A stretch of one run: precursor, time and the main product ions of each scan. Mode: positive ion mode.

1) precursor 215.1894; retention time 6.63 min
(89.0285, 227)|(91.0239, 288)|(93.0346, 237)|(94.0315, 227)|(97.0684, 227)|(101.0238, 206)
(103.0370, 999)|(104.9923, 319)|(107.0450, 196)|(109.0596, 175)|(111.0373, 247)|(111.0771, 237)
(115.0335, 237)|(117.0490, 803)|(121.0584, 237)|(125.0489, 494)|(126.0453, 196)|(131.0612, 237)
(135.0677, 330)|(136.0652, 216)|(137.0455, 237)|(137.0734, 206)|(139.0641, 144)|(145.0691, 216)
(153.0752, 278)|(157.0653, 206)|(159.0769, 371)|(164.0418, 227)|(174.0957, 185)|(182.0415, 247)
(185.0821, 206)|(191.0354, 227)|(195.1054, 258)|(197.0159, 216)|(197.0494, 196)|(198.9570, 206)

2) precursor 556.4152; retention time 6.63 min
(89.0304, 39)|(101.0228, 69)|(111.0038, 57)|(133.0363, 88)|(134.0393, 78)|(145.0453, 56)
(177.0468, 220)|(201.0373, 144)|(202.0447, 59)|(221.0576, 94)|(257.1534, 130)|(261.0205, 64)
(265.0663, 108)|(277.1063, 49)|(301.1627, 114)|(309.0832, 43)|(321.0726, 45)|(328.0663, 55)
(345.1792, 48)|(350.1512, 39)|(359.1523, 56)|(371.0966, 238)|(372.0938, 69)|(448.0794, 87)
(449.0884, 39)|(451.1959, 70)|(473.1112, 48)|(481.1677, 49)|(495.2166, 70)|(507.1825, 43)
(521.1599, 42)|(539.2203, 999)|(540.2240, 283)|(541.2281, 78)|(550.1950, 78)|(553.2275, 78)

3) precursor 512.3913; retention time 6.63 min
(113.0904, 21)|(117.0466, 51)|(133.0371, 150)|(134.0439, 32)|(169.1331, 54)|(177.0473, 99)
(178.0469, 38)|(213.1433, 55)|(221.0568, 82)|(222.0626, 23)|(257.1534, 185)|(258.1561, 62)
(259.1599, 30)|(265.0686, 21)|(295.1235, 27)|(301.1646, 104)|(302.1691, 27)|(309.0803, 50)
(327.0846, 188)|(328.0888, 32)|(329.0921, 26)|(363.1805, 36)|(389.1731, 26)|(406.1001, 26)
(407.1888, 27)|(408.1877, 21)|(415.1174, 31)|(451.2111, 32)|(495.2115, 999)|(496.2160, 396)
(497.2155, 51)|(505.6756, 38)|(506.1795, 49)|(509.2216, 25)

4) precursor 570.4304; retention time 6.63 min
(95.0133, 52)|(104.9950, 75)|(133.0375, 224)|(143.0080, 42)|(145.0429, 46)|(148.9956, 46)
(177.0252, 54)|(177.0468, 75)|(183.1437, 54)|(198.0301, 44)|(205.0651, 44)|(214.9275, 46)
(221.0567, 63)|(222.0584, 46)|(237.0058, 48)|(252.0518, 42)|(252.9729, 42)|(271.1679, 80)
(273.0840, 48)|(283.0754, 56)|(296.9697, 42)|(297.1685, 54)|(301.0291, 44)|(315.1774, 111)
(327.0804, 75)|(371.0920, 186)|(372.1048, 54)|(377.1936, 42)|(464.0458, 48)|(466.2123, 44)
(472.1196, 44)|(553.2316, 999)|(554.2335, 366)|(555.2326, 103)|(568.0815, 78)|(568.2241, 46)

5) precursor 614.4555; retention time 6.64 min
(105.9975, 85)|(107.0047, 73)|(109.0260, 112)|(131.0392, 71)|(133.0354, 132)|(135.0492, 132)
(162.9666, 79)|(173.0900, 82)|(177.0479, 314)|(183.1400, 103)|(221.0579, 165)|(227.1621, 76)
(231.1085, 112)|(255.1191, 71)|(265.0739, 129)|(269.0912, 76)|(283.0701, 126)|(289.0655, 71)
(290.0668, 85)|(292.1730, 73)|(309.0783, 126)|(317.0923, 115)|(319.1084, 106)|(334.0850, 71)
(335.0959, 73)|(376.0826, 71)|(377.0701, 94)|(415.1057, 235)|(485.1703, 76)|(525.1486, 85)
(539.2310, 73)|(597.2404, 999)|(598.2455, 223)|(599.2491, 88)|(608.0969, 76)|(612.7773, 85)

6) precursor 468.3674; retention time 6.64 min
(133.0842, 200)|(169.1903, 37)|(177.1093, 144)|(213.2203, 42)|(221.1365, 45)|(257.2437, 129)
(258.2497, 32)|(283.1733, 296)|(284.1760, 60)|(301.2732, 69)|(362.2190, 49)|(363.3093, 27)
(407.3370, 31)|(451.3613, 999)|(452.3628, 269)|(453.3671, 73)|(465.3782, 35)

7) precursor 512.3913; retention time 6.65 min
(105.0303, 42)|(133.0840, 187)|(134.0863, 42)|(140.0783, 29)|(143.0143, 50)|(161.1162, 29)
(169.1959, 42)|(177.1099, 85)|(183.2025, 31)|(199.1203, 29)|(213.2187, 42)|(217.1050, 32)
(221.1369, 160)|(223.1537, 45)|(257.2471, 156)|(271.2628, 42)|(283.1756, 97)|(301.2709, 163)
(302.2744, 48)|(327.2011, 219)|(328.2073, 60)|(329.2029, 34)|(406.2419, 48)|(407.3395, 66)
(414.7637, 63)|(451.3110, 36)|(451.3545, 63)|(452.3710, 63)|(480.3145, 34)|(495.3858, 999)
(496.3853, 300)|(497.3893, 71)|(498.5007, 30)|(509.4064, 65)|(510.4028, 39)|(510.4370, 65)

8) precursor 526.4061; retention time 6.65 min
(113.1343, 65)|(118.0667, 43)|(121.1039, 52)|(125.1319, 41)|(127.1467, 41)|(133.0832, 111)
(134.0916, 41)|(161.1162, 44)|(177.1119, 215)|(184.2050, 43)|(204.0062, 41)|(211.0661, 43)
(211.1325, 44)|(212.0985, 41)|(219.1163, 48)|(221.1367, 133)|(227.1265, 72)|(227.2308, 69)
(229.2035, 50)|(239.1453, 41)|(243.1654, 41)|(271.2638, 106)|(272.2631, 44)|(273.2764, 43)
(313.2832, 43)|(315.2873, 169)|(327.1994, 673)|(328.2017, 50)|(433.3238, 43)|(437.3393, 50)
(465.3737, 57)|(479.3433, 43)|(507.3599, 52)|(509.4034, 999)|(510.4078, 274)|(511.4096, 70)

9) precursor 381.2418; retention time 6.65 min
(97.1010, 65)|(107.0669, 117)|(111.1124, 68)|(113.1313, 88)|(131.9271, 75)|(133.0852, 415)
(151.0928, 71)|(176.1487, 78)|(177.0867, 75)|(177.1109, 234)|(195.1216, 785)|(196.1251, 120)
(201.1623, 65)|(204.1142, 71)|(213.2118, 75)|(249.0382, 71)|(251.1952, 75)|(257.2456, 172)
(271.1508, 78)|(289.1698, 75)|(294.1015, 71)|(301.2729, 78)|(312.1792, 68)|(319.2870, 120)
(320.2859, 146)|(321.1084, 71)|(339.2501, 75)|(343.2784, 71)|(362.0115, 71)|(363.3078, 999)
(364.3129, 328)|(365.3133, 88)|(367.2467, 71)|(375.2143, 78)|(379.1953, 81)|(379.2379, 126)

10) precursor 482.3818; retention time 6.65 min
(105.0344, 25)|(111.1208, 27)|(116.9632, 26)|(133.0837, 239)|(135.1180, 28)|(151.0944, 28)
(155.0976, 25)|(169.1196, 28)|(177.1098, 140)|(178.1147, 25)|(183.2074, 42)|(185.0559, 25)
(200.1513, 27)|(213.2176, 26)|(221.1383, 104)|(227.2326, 42)|(228.2354, 26)|(233.1817, 27)
(239.1474, 25)|(241.1482, 28)|(243.1460, 30)|(250.0967, 25)|(251.1460, 30)|(265.1664, 44)
(267.1682, 35)|(271.2588, 39)|(283.1742, 520)|(284.1737, 52)|(315.2837, 80)|(362.2158, 27)
(403.3150, 38)|(457.7411, 30)|(460.2712, 29)|(465.3752, 999)|(466.3810, 145)|(467.3811, 36)

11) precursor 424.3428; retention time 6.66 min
(133.0847, 302)|(134.0894, 23)|(151.0959, 20)|(169.1915, 49)|(177.1105, 131)|(195.1214, 39)
(213.2192, 48)|(221.1385, 40)|(239.1476, 329)|(240.1542, 31)|(257.2451, 133)|(258.2517, 35)
(301.2748, 80)|(318.1951, 39)|(319.2843, 34)|(363.3083, 26)|(407.3345, 999)|(408.3376, 245)
(409.3394, 30)|(422.3546, 24)

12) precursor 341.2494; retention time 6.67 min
(89.0583, 59)|(96.9542, 59)|(105.0318, 360)|(106.0885, 59)|(112.0239, 68)|(123.0083, 53)
(139.0285, 90)|(152.0564, 62)|(161.0921, 115)|(161.1314, 53)|(162.0939, 87)|(163.0743, 999)
(164.0762, 48)|(190.1537, 56)|(201.1540, 59)|(213.0524, 59)|(219.0517, 59)|(240.2323, 56)
(249.1791, 68)|(251.2332, 70)|(257.9392, 59)|(261.1823, 42)|(282.9846, 53)|(283.1652, 56)
(283.2622, 53)|(288.0573, 59)|(301.1382, 48)|(327.0679, 56)|(338.3383, 56)|(339.1114, 51)
(339.2093, 59)|(339.2500, 121)

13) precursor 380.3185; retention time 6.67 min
(97.0979, 24)|(107.0687, 34)|(113.1308, 21)|(117.0923, 34)|(118.0970, 24)|(131.0859, 21)
(133.0848, 299)|(134.0892, 69)|(135.1205, 22)|(151.0934, 115)|(169.1917, 53)|(177.1095, 122)
(195.1210, 820)|(196.1266, 103)|(201.1133, 24)|(213.2188, 104)|(214.2234, 32)|(257.2466, 76)
(275.2564, 24)|(301.2053, 23)|(337.0961, 34)|(342.2663, 28)|(363.3091, 999)|(364.2698, 24)
(364.3137, 336)|(365.3108, 31)|(378.3274, 34)

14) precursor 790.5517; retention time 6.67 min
(97.1011, 113)|(104.0587, 104)|(111.0411, 104)|(117.0915, 182)|(133.0835, 226)|(162.9028, 100)
(177.1116, 161)|(183.2081, 113)|(206.1474, 104)|(219.1341, 113)|(221.1364, 287)|(227.1345, 122)
(227.2364, 104)|(265.1679, 104)|(266.1685, 126)|(273.1698, 104)|(298.2692, 100)|(316.2888, 139)
(327.2261, 100)|(351.0726, 117)|(353.2132, 226)|(433.2621, 130)|(443.2049, 109)|(453.2352, 117)
(561.3911, 113)|(591.3648, 300)|(592.6119, 104)|(628.9283, 113)|(675.4683, 143)|(690.5206, 117)
(693.4746, 599)|(694.4698, 239)|(749.3830, 109)|(773.5636, 999)|(774.5690, 417)|(775.5623, 265)

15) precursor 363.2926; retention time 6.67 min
(97.0991, 105)|(105.0319, 260)|(106.0353, 105)|(113.1398, 125)|(117.0708, 120)|(117.0878, 90)
(125.1276, 105)|(129.0565, 95)|(130.0568, 105)|(133.0842, 679)|(134.0890, 120)|(140.0384, 115)
(145.0634, 150)|(151.0977, 325)|(163.0747, 415)|(163.1110, 100)|(164.0773, 564)|(165.0731, 95)
(169.1934, 185)|(177.1077, 305)|(195.1215, 999)|(196.1233, 210)|(209.0966, 125)|(213.2236, 175)
(243.0970, 115)|(244.0965, 200)|(248.1231, 105)|(258.2461, 110)|(269.2196, 95)|(288.2463, 100)
(307.2042, 130)|(325.1937, 120)|(327.0822, 100)|(341.2152, 115)|(342.2811, 115)|(343.2839, 110)

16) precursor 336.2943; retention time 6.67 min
(89.0602, 36)|(97.0971, 30)|(107.0704, 38)|(113.1304, 64)|(127.1460, 30)|(133.0841, 300)
(149.0535, 28)|(150.0625, 30)|(151.0652, 35)|(151.0952, 999)|(152.0980, 30)|(161.0910, 29)
(169.1916, 86)|(215.0594, 28)|(216.1425, 36)|(217.1813, 32)|(221.0336, 28)|(225.2239, 28)
(231.2127, 29)|(257.2447, 60)|(258.2458, 45)|(272.0980, 38)|(297.2434, 25)|(298.2470, 35)
(299.2524, 28)|(303.2964, 29)|(314.0616, 30)|(319.2839, 412)|(320.2859, 118)|(321.3010, 25)
(333.2234, 33)|(334.2365, 23)

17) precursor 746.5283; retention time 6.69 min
(97.1010, 82)|(110.0733, 86)|(133.0835, 359)|(141.1604, 138)|(177.1092, 129)|(183.1433, 96)
(184.9505, 79)|(185.9495, 73)|(221.1398, 89)|(223.1519, 79)|(229.0500, 79)|(271.2570, 112)
(309.1922, 96)|(310.1956, 89)|(315.2862, 99)|(327.1960, 109)|(341.2664, 73)|(348.2098, 99)
(353.2133, 92)|(371.2213, 79)|(381.2586, 122)|(385.2004, 79)|(397.2303, 148)|(405.0177, 82)
(416.0693, 112)|(417.1742, 92)|(417.6828, 79)|(441.2730, 102)|(466.8933, 92)|(476.0495, 79)
(503.3085, 79)|(547.3243, 132)|(548.3329, 138)|(685.5077, 138)|(729.5349, 999)|(730.5411, 465)

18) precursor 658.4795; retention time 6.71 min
(111.0432, 54)|(115.0740, 157)|(133.0833, 133)|(163.0730, 98)|(177.0876, 157)|(177.1077, 174)
(221.1375, 74)|(227.2301, 55)|(229.1403, 55)|(265.1613, 103)|(271.2600, 102)|(272.2608, 70)
(283.1721, 59)|(309.1830, 78)|(315.1746, 57)|(315.2872, 153)|(343.1499, 105)|(353.2095, 68)
(354.2271, 76)|(355.2806, 238)|(356.2797, 57)|(365.1369, 72)|(378.1911, 100)|(379.2007, 66)
(421.3507, 68)|(441.2692, 66)|(459.2769, 199)|(461.2719, 66)|(516.2675, 54)|(577.3109, 72)
(579.3071, 61)|(597.4523, 78)|(641.4825, 999)|(642.4875, 334)|(643.4879, 185)|(644.4945, 92)

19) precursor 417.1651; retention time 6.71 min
(105.0326, 850)|(109.1055, 212)|(111.0425, 480)|(123.0402, 393)|(129.0522, 268)|(177.0891, 708)
(183.0760, 189)|(183.2091, 181)|(185.0126, 275)|(201.1101, 181)|(207.0903, 197)|(217.0698, 197)
(226.0898, 173)|(227.1343, 189)|(228.1392, 181)|(239.0606, 275)|(240.0596, 189)|(241.0672, 425)
(257.0683, 763)|(259.0800, 268)|(273.1684, 338)|(275.0771, 999)|(276.0850, 291)|(279.0703, 315)
(291.1392, 197)|(292.1205, 197)|(293.0897, 197)|(318.1936, 370)|(330.1200, 268)|(343.2046, 205)
(347.1370, 283)|(353.2512, 205)|(356.1456, 197)|(385.1138, 181)|(386.1034, 307)|(406.2108, 197)

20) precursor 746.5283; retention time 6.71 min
(101.0607, 131)|(105.0323, 152)|(111.0411, 126)|(127.1482, 105)|(133.0836, 429)|(134.0870, 194)
(177.1103, 152)|(189.1241, 120)|(192.1050, 105)|(194.1108, 146)|(199.1343, 167)|(199.9488, 110)
(221.1309, 115)|(223.1591, 131)|(228.2353, 126)|(239.0841, 120)|(259.1217, 105)|(265.1636, 173)
(267.0512, 110)|(309.1794, 209)|(315.2891, 157)|(316.2810, 105)|(349.2047, 115)|(397.2549, 126)
(417.6770, 152)|(437.0898, 105)|(473.1432, 115)|(483.3693, 110)|(488.6508, 120)|(503.2932, 105)
(547.3340, 241)|(585.8837, 141)|(685.5121, 146)|(729.5312, 999)|(730.5320, 345)|(731.5504, 162)

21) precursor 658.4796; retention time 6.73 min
(105.0330, 40)|(117.0881, 37)|(133.0836, 140)|(163.0739, 166)|(177.1113, 136)|(183.2088, 57)
(221.1384, 146)|(227.2396, 65)|(265.1615, 56)|(271.2637, 71)|(303.2161, 126)|(309.1879, 77)
(315.2910, 130)|(325.1995, 52)|(327.1932, 65)|(337.1146, 36)|(341.1675, 43)|(343.1506, 56)
(354.2267, 40)|(355.2804, 153)|(356.2815, 67)|(360.3174, 49)|(371.2310, 39)|(397.2439, 43)
(415.2586, 39)|(421.3444, 41)|(459.2789, 184)|(460.2825, 106)|(461.2824, 39)|(497.2769, 55)
(553.4316, 52)|(597.4631, 47)|(641.4828, 999)|(642.4858, 438)|(642.5755, 40)|(643.4996, 104)

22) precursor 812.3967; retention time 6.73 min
(101.0585, 95)|(105.0323, 272)|(111.0426, 289)|(129.0541, 234)|(177.0900, 999)|(178.0953, 120)
(201.1109, 266)|(273.1675, 270)|(274.1673, 82)|(377.1949, 402)|(378.1973, 110)|(401.2180, 352)
(402.2191, 114)|(441.2038, 59)|(473.2751, 145)|(495.2539, 61)|(505.2386, 84)|(513.3522, 67)
(577.3022, 196)|(578.3049, 145)|(579.3133, 74)|(595.3095, 61)|(601.3226, 261)|(602.3265, 101)
(603.3253, 63)|(673.3811, 194)|(674.3946, 89)|(705.3378, 89)|(723.3549, 61)|(724.3528, 63)
(777.4081, 122)|(778.4240, 95)|(795.4165, 215)|(796.4125, 116)|(809.4175, 70)|(810.5014, 63)

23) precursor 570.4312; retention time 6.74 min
(105.0312, 23)|(133.0848, 207)|(177.1109, 185)|(178.1142, 31)|(183.2083, 63)|(221.1351, 82)
(222.1457, 23)|(227.2333, 20)|(265.1648, 73)|(271.2642, 49)|(272.2670, 31)|(283.1719, 26)
(309.1864, 23)|(315.2907, 90)|(327.1991, 47)|(353.2122, 23)|(354.2163, 21)|(371.2259, 401)
(372.2305, 83)|(465.3884, 24)|(466.3730, 24)|(509.3984, 39)|(510.4029, 25)|(553.4292, 999)
(554.4317, 391)|(555.4354, 59)|(556.4386, 20)

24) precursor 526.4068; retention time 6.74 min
(133.0839, 148)|(134.0894, 54)|(177.1102, 109)|(178.1129, 35)|(183.2104, 24)|(221.1371, 123)
(222.1411, 25)|(239.1441, 22)|(265.1598, 30)|(271.2623, 75)|(283.1776, 64)|(309.1904, 37)
(315.2867, 79)|(327.2001, 554)|(328.2024, 140)|(329.2061, 25)|(377.3207, 22)|(465.3743, 27)
(509.4038, 999)|(510.4054, 246)|(511.4084, 81)

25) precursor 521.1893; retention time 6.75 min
(105.0325, 839)|(109.0973, 393)|(123.0438, 357)|(133.0875, 482)|(141.0614, 375)|(143.1089, 446)
(149.0632, 375)|(154.0784, 482)|(155.1018, 625)|(163.1334, 518)|(179.9958, 411)|(183.1032, 500)
(190.1126, 375)|(209.0751, 393)|(211.0576, 357)|(211.1630, 446)|(253.1529, 482)|(259.2085, 518)
(271.2632, 446)|(285.2454, 482)|(303.1754, 357)|(309.1694, 642)|(310.1734, 625)|(310.2680, 357)
(347.1984, 428)|(351.2527, 411)|(355.1936, 393)|(357.2049, 428)|(357.2537, 357)|(362.2653, 357)
(379.2373, 357)|(384.2376, 357)|(475.2868, 428)|(503.3262, 393)|(519.3217, 464)|(519.3672, 999)

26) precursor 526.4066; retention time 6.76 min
(133.0840, 173)|(134.0890, 21)|(177.1111, 135)|(183.2084, 36)|(221.1367, 66)|(239.1455, 31)
(265.1638, 41)|(266.1652, 20)|(271.2604, 56)|(272.2642, 21)|(283.1735, 25)|(315.2870, 115)
(327.2001, 543)|(328.2025, 97)|(509.4032, 999)|(510.4062, 369)|(511.4095, 79)|(523.2188, 25)

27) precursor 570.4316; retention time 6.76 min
(133.0844, 132)|(177.1105, 141)|(183.2096, 53)|(221.1362, 66)|(222.1395, 41)|(227.2383, 20)
(265.1625, 27)|(271.2637, 45)|(283.1748, 32)|(309.1938, 25)|(315.2875, 39)|(316.2910, 22)
(321.1084, 21)|(327.1959, 29)|(337.0995, 20)|(353.2147, 42)|(371.2252, 218)|(372.2309, 38)
(447.3637, 21)|(465.3810, 28)|(466.3823, 27)|(509.3954, 34)|(551.9742, 21)|(553.4279, 999)
(554.4320, 334)|(555.4339, 101)|(567.3466, 30)|(568.3607, 21)

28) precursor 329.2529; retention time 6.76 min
(91.0533, 41)|(95.0853, 75)|(97.1019, 37)|(105.0327, 153)|(107.0839, 165)|(108.0923, 40)
(109.0982, 55)|(111.1144, 58)|(121.1001, 403)|(122.1010, 54)|(123.1159, 143)|(125.0941, 127)
(125.1297, 44)|(127.1091, 59)|(131.0699, 45)|(135.1153, 278)|(136.1196, 42)|(137.1290, 157)
(138.1367, 59)|(139.1105, 95)|(149.0582, 278)|(149.1329, 157)|(150.1369, 34)|(153.1260, 52)
(163.1476, 103)|(181.1568, 55)|(219.2095, 999)|(220.2141, 267)|(237.2197, 878)|(238.2229, 239)
(239.2305, 42)|(255.2280, 184)|(293.1885, 35)|(311.2574, 758)|(312.2620, 167)|(313.2582, 49)

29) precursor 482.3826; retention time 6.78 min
(133.0840, 170)|(177.1114, 105)|(178.1135, 33)|(183.2064, 55)|(195.1198, 50)|(221.1377, 83)
(227.2365, 27)|(239.1469, 51)|(265.1646, 31)|(271.2608, 91)|(283.1733, 750)|(284.1761, 59)
(315.2893, 40)|(377.3195, 21)|(421.3474, 21)|(465.3760, 999)|(466.3789, 249)|(467.3783, 73)

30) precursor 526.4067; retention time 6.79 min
(105.0323, 86)|(113.1319, 36)|(130.9970, 34)|(131.0698, 29)|(133.0853, 141)|(134.0869, 39)
(177.0894, 195)|(177.1102, 193)|(178.0907, 49)|(178.1172, 29)|(183.2102, 60)|(221.1360, 67)
(222.1427, 39)|(227.2300, 28)|(239.1478, 48)|(265.1624, 33)|(266.1691, 28)|(271.2608, 77)
(272.2703, 37)|(277.0817, 37)|(283.1745, 63)|(287.0822, 49)|(309.1877, 40)|(315.2868, 108)
(327.1990, 539)|(328.2035, 81)|(378.0623, 23)|(379.0678, 27)|(449.1215, 31)|(465.3719, 39)
(509.4020, 999)|(510.4048, 377)|(511.4080, 100)|(512.4080, 27)|(523.2195, 600)|(524.2211, 274)

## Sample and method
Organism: Homo sapiens
Acquired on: maXis
Study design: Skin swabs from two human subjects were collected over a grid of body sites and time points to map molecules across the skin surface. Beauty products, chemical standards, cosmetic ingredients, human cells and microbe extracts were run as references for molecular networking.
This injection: material: skin swab
Project: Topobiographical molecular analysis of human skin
